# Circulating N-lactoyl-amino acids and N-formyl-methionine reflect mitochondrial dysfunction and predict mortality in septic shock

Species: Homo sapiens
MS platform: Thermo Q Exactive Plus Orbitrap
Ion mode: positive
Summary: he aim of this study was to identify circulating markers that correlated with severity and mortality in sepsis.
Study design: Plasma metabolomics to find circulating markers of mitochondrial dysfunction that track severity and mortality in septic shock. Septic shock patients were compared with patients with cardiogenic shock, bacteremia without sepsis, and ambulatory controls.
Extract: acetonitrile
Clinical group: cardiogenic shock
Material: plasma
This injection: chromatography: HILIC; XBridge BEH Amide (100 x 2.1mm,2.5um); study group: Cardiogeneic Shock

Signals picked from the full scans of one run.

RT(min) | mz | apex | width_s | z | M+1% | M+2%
4.96 | 95.024 | 9.6e4 | 5 | - | - | -
4.98 | 608.312 | 1.0e6 | 5 | 1 | 32 | -
4.98 | 145.050 | 9.2e5 | 7 | - | - | -
4.98 | 167.031 | 7.8e5 | 6 | - | - | -
4.98 | 102.091 | 5.7e5 | 9 | - | - | -
4.98 | 242.079 | 3.7e5 | 5 | - | - | -
4.98 | 208.139 | 3.2e5 | 6 | - | - | -
4.98 | 100.112 | 3.1e5 | 8 | - | - | -
4.98 | 316.982 | 2.9e5 | 11 | - | - | -
4.98 | 277.158 | 2.3e5 | 6 | - | - | -
4.98 | 463.979 | 1.7e5 | 5 | - | - | -
4.98 | 254.111 | 1.5e5 | 7 | - | - | -
4.98 | 171.981 | 9.5e4 | 18 | - | - | -
5.00 | 246.095 | 9.5e5 | 6 | - | - | -
5.00 | 230.152 | 3.3e5 | 5 | - | - | -
5.00 | 201.073 | 1.6e5 | 5 | - | - | -
5.00 | 249.073 | 1.4e5 | 7 | - | - | -
5.02 | 197.090 | 6.2e5 | 5 | - | - | -
5.02 | 252.115 | 6.1e5 | 6 | - | - | -
5.02 | 95.060 | 5.2e5 | 7 | - | - | -
5.02 | 251.136 | 5.1e5 | 7 | - | - | -
5.02 | 184.058 | 4.8e5 | 7 | - | - | -
5.02 | 410.063 | 2.3e5 | 4 | - | - | -
5.02 | 249.037 | 1.8e5 | 6 | - | - | -
5.02 | 359.135 | 1.8e5 | 8 | - | - | -
5.02 | 263.067 | 9.8e4 | 7 | - | - | -
5.04 | 140.068 | 1.1e6 | 6 | - | - | -
5.04 | 333.030 | 9.1e5 | 5 | - | - | -
5.04 | 458.045 | 7.4e5 | 3 | - | - | -
5.04 | 231.134 | 5.7e5 | 3 | - | - | -
5.04 | 180.074 | 5.6e5 | 3 | - | - | -
5.04 | 204.030 | 5.1e5 | 6 | - | - | -
5.04 | 208.094 | 4.6e5 | 3 | - | - | -
5.04 | 96.044 | 4.3e5 | 6 | - | - | -
5.04 | 84.081 | 4.2e5 | 8 | - | - | -
5.04 | 307.065 | 3.0e5 | 6 | - | - | -
5.04 | 227.064 | 3.0e5 | 5 | - | - | -
5.04 | 116.756 | 2.9e5 | 7 | - | - | -
5.04 | 115.392 | 2.7e5 | 8 | - | - | -
5.04 | 430.161 | 2.6e5 | 7 | - | - | -
5.04 | 503.114 | 2.0e5 | 8 | - | - | -
5.04 | 501.198 | 1.4e5 | 13 | - | - | -
5.04 | 157.108 | 1.1e5 | 7 | - | - | -
5.04 | 572.235 | 8.2e4 | 7 | - | - | -
5.04 | 71.073 | 7.0e4 | 5 | - | - | -
5.06 | 395.156 | 8.9e5 | 9 | - | - | -
5.06 | 486.187 | 7.2e5 | 7 | - | - | -
5.06 | 436.063 | 4.6e5 | 3 | - | - | -
5.06 | 199.069 | 4.5e5 | 5 | - | - | -
5.06 | 311.048 | 4.2e5 | 5 | - | - | -
5.06 | 157.097 | 3.6e5 | 8 | - | - | -
5.06 | 189.087 | 2.4e5 | 5 | - | - | -
5.06 | 98.060 | 2.0e5 | 8 | - | - | -
5.06 | 150.000 | 2.0e5 | 7 | - | - | -
5.06 | 413.095 | 1.9e5 | 5 | - | - | -
5.06 | 318.181 | 1.7e5 | 21 | - | - | -
5.06 | 142.086 | 1.5e5 | 7 | - | - | -
5.06 | 227.045 | 1.4e5 | 15 | - | - | -
5.06 | 221.042 | 1.1e5 | 5 | - | - | -
5.06 | 330.098 | 9.1e4 | 20 | - | - | -
5.06 | 188.176 | 8.9e4 | 21 | - | - | -
5.06 | 457.161 | 8.8e4 | 8 | - | - | -
5.06 | 347.095 | 8.2e4 | 20 | - | - | -
5.08 | 165.055 | 1.1e6 | 10 | 1 | 8 | -
5.08 | 397.122 | 8.2e5 | 19 | - | - | -
5.08 | 481.132 | 7.9e5 | 10 | - | - | -
5.08 | 158.067 | 6.2e5 | 8 | - | - | -
5.08 | 145.097 | 4.3e5 | 7 | - | - | -
5.08 | 230.113 | 3.4e5 | 5 | - | - | -
5.08 | 648.336 | 3.1e5 | 5 | - | - | -
5.08 | 251.036 | 2.8e5 | 5 | - | - | -
5.08 | 227.083 | 2.5e5 | 19 | - | - | -
5.08 | 91.054 | 2.4e5 | 14 | - | - | -
5.08 | 396.126 | 2.1e5 | 19 | - | - | -
5.08 | 300.175 | 1.9e5 | 7 | - | - | -
5.08 | 174.124 | 1.8e5 | 6 | - | - | -
5.08 | 315.105 | 1.7e5 | 5 | - | - | -
5.08 | 187.071 | 1.6e5 | 7 | - | - | -
5.08 | 230.133 | 1.6e5 | 14 | - | - | -
5.08 | 103.050 | 1.4e5 | 12 | - | - | -
5.08 | 144.982 | 1.3e5 | 34 | - | - | -
5.08 | 219.047 | 1.2e5 | 7 | - | - | -
5.08 | 126.091 | 1.2e5 | 23 | - | - | -
5.08 | 177.087 | 8.8e4 | 9 | - | - | -
5.08 | 146.980 | 8.8e4 | 21 | - | - | -
5.08 | 254.066 | 8.5e4 | 7 | - | - | -
5.08 | 189.031 | 7.9e4 | 16 | - | - | -
5.08 | 288.996 | 7.9e4 | 7 | - | - | -
5.08 | 236.103 | 7.7e4 | 7 | - | - | -
5.08 | 201.484 | 6.3e4 | 13 | - | - | -
5.10 | 136.076 | 1.1e6 | 10 | 1 | 10 | -
5.10 | 117.068 | 9.4e5 | 7 | - | - | -
5.10 | 118.123 | 8.4e5 | 9 | - | - | -
5.10 | 241.070 | 7.9e5 | 12 | 2 | 19 | -
5.10 | 132.102 | 7.2e5 | 18 | - | - | -
5.10 | 123.044 | 3.5e5 | 10 | - | - | -
5.10 | 261.088 | 3.3e5 | 9 | - | - | -
5.10 | 216.000 | 3.2e5 | 5 | - | - | -
5.10 | 119.016 | 3.2e5 | 8 | - | - | -
5.10 | 403.142 | 2.7e5 | 19 | - | - | -
5.10 | 119.049 | 1.9e5 | 9 | - | - | -
5.10 | 254.139 | 1.3e5 | 6 | - | - | -
5.10 | 329.157 | 7.8e4 | 9 | - | - | -
5.10 | 218.092 | 7.4e4 | 6 | - | - | -
5.10 | 665.315 | 6.9e4 | 6 | - | - | -
5.10 | 242.068 | 5.2e4 | 10 | - | - | -
5.12 | 240.095 | 8.1e5 | 3 | - | - | -
5.12 | 243.095 | 4.6e5 | 5 | - | - | -
5.12 | 218.114 | 4.2e5 | 6 | - | - | -
5.12 | 221.063 | 3.6e5 | 18 | - | - | -
5.12 | 161.129 | 3.5e5 | 20 | - | - | -
5.12 | 201.087 | 2.9e5 | 5 | - | - | -
5.12 | 142.063 | 2.5e5 | 5 | - | - | -
5.12 | 273.058 | 1.9e5 | 5 | - | - | -
5.12 | 159.077 | 1.6e5 | 6 | - | - | -
5.12 | 203.149 | 1.3e5 | 13 | - | - | -
5.12 | 235.071 | 1.0e5 | 9 | - | - | -
5.12 | 202.102 | 9.8e4 | 7 | - | - | -
5.12 | 209.175 | 8.9e4 | 10 | - | - | -
5.12 | 99.067 | 8.8e4 | 14 | - | - | -
5.12 | 392.105 | 8.8e4 | 18 | - | - | -
5.12 | 456.223 | 7.3e4 | 6 | - | - | -
5.12 | 119.086 | 6.1e4 | 19 | - | - | -
5.12 | 89.071 | 5.8e4 | 18 | - | - | -
5.12 | 203.012 | 5.5e4 | 7 | - | - | -
5.14 | 198.088 | 1.2e6 | 6 | - | - | -
5.14 | 272.076 | 1.0e6 | 5 | - | - | -
5.14 | 115.050 | 9.9e5 | 3 | - | - | -
5.14 | 204.087 | 9.1e5 | 7 | - | - | -
5.14 | 155.043 | 8.8e5 | 5 | - | - | -
5.14 | 331.129 | 7.8e5 | 5 | 1 | 14 | -
5.14 | 150.077 | 7.3e5 | 6 | - | - | -
5.14 | 221.113 | 3.9e5 | 5 | - | - | -
5.14 | 186.076 | 3.2e5 | 5 | - | - | -
5.14 | 529.143 | 2.9e5 | 5 | 1 | 39 | -
5.14 | 268.154 | 2.3e5 | 5 | - | - | -
5.14 | 126.055 | 1.8e5 | 12 | - | - | -
5.14 | 114.055 | 1.7e5 | 21 | - | - | -
5.14 | 283.116 | 1.5e5 | 9 | - | - | -
5.14 | 160.060 | 1.4e5 | 10 | - | - | -
5.14 | 210.073 | 1.1e5 | 18 | - | - | -
5.14 | 203.103 | 9.8e4 | 12 | - | - | -
5.14 | 76.039 | 9.6e4 | 17 | - | - | -
5.14 | 625.322 | 6.3e4 | 5 | - | - | -
5.14 | 100.039 | 5.5e4 | 19 | - | - | -
5.14 | 134.045 | 5.5e4 | 6 | - | - | -
5.16 | 161.092 | 8.8e5 | 6 | - | - | -
5.16 | 162.076 | 6.6e5 | 9 | - | - | -
5.16 | 177.033 | 5.6e5 | 5 | 1 | 8 | -
5.16 | 150.058 | 5.5e5 | 10 | - | - | -
5.16 | 123.055 | 5.0e5 | 5 | - | - | -
5.16 | 586.358 | 4.9e5 | 5 | - | - | -
5.16 | 163.060 | 4.9e5 | 8 | - | - | -
5.16 | 245.150 | 4.3e5 | 18 | - | - | -
5.16 | 197.053 | 4.2e5 | 6 | - | - | -
5.16 | 203.061 | 4.0e5 | 15 | - | - | -
5.16 | 90.055 | 4.0e5 | 6 | - | - | -
5.16 | 591.315 | 3.8e5 | 6 | - | - | -
5.16 | 175.071 | 3.2e5 | 5 | - | - | -
5.16 | 203.114 | 3.0e5 | 8 | - | - | -
5.16 | 224.113 | 2.7e5 | 19 | - | - | -
5.16 | 169.080 | 2.6e5 | 7 | - | - | -
5.16 | 111.055 | 2.5e5 | 15 | - | - | -
5.16 | 144.066 | 2.4e5 | 12 | - | - | -
5.16 | 87.044 | 2.3e5 | 6 | - | - | -
5.16 | 120.081 | 2.3e5 | 14 | - | - | -
5.16 | 239.106 | 2.2e5 | 10 | - | - | -
5.16 | 109.029 | 1.8e5 | 8 | - | - | -
5.16 | 435.125 | 1.6e5 | 11 | - | - | -
5.16 | 133.032 | 1.5e5 | 9 | - | - | -
5.16 | 185.103 | 1.4e5 | 9 | - | - | -
5.16 | 184.072 | 1.4e5 | 6 | - | - | -
5.16 | 454.601 | 1.1e5 | 6 | - | - | -
5.16 | 337.142 | 1.1e5 | 16 | - | - | -
5.16 | 178.071 | 1.1e5 | 8 | - | - | -
5.16 | 150.086 | 1.1e5 | 8 | - | - | -
5.16 | 187.079 | 9.8e4 | 13 | - | - | -
5.16 | 205.137 | 7.4e4 | 5 | - | - | -
5.16 | 88.039 | 6.7e4 | 8 | - | - | -
5.18 | 89.042 | 9.0e5 | 8 | - | - | -
5.18 | 318.131 | 8.8e5 | 5 | - | - | -
5.18 | 517.063 | 7.0e5 | 5 | 1 | 20 | -
5.18 | 151.070 | 5.7e5 | 8 | - | - | -
5.18 | 370.064 | 5.1e5 | 6 | - | - | -
5.18 | 127.039 | 4.7e5 | 8 | - | - | -
5.18 | 97.028 | 4.7e5 | 9 | - | - | -
5.18 | 102.045 | 4.2e5 | 8 | - | - | -
5.18 | 168.096 | 4.2e5 | 9 | - | - | -
5.18 | 166.086 | 4.0e5 | 12 | - | - | -
5.18 | 130.050 | 3.9e5 | 14 | - | - | -
5.18 | 584.343 | 3.6e5 | 8 | 1 | 37 | -
5.18 | 357.279 | 3.2e5 | 5 | - | - | -
5.18 | 421.102 | 2.7e5 | 5 | - | - | -
5.18 | 248.090 | 1.5e5 | 5 | - | - | -
5.18 | 371.125 | 1.5e5 | 8 | - | - | -
5.18 | 174.087 | 1.4e5 | 19 | - | - | -
5.18 | 365.105 | 1.3e5 | 8 | - | - | -
5.18 | 413.225 | 9.7e4 | 5 | - | - | -
5.18 | 196.082 | 8.8e4 | 8 | - | - | -
5.18 | 408.180 | 8.3e4 | 7 | - | - | -
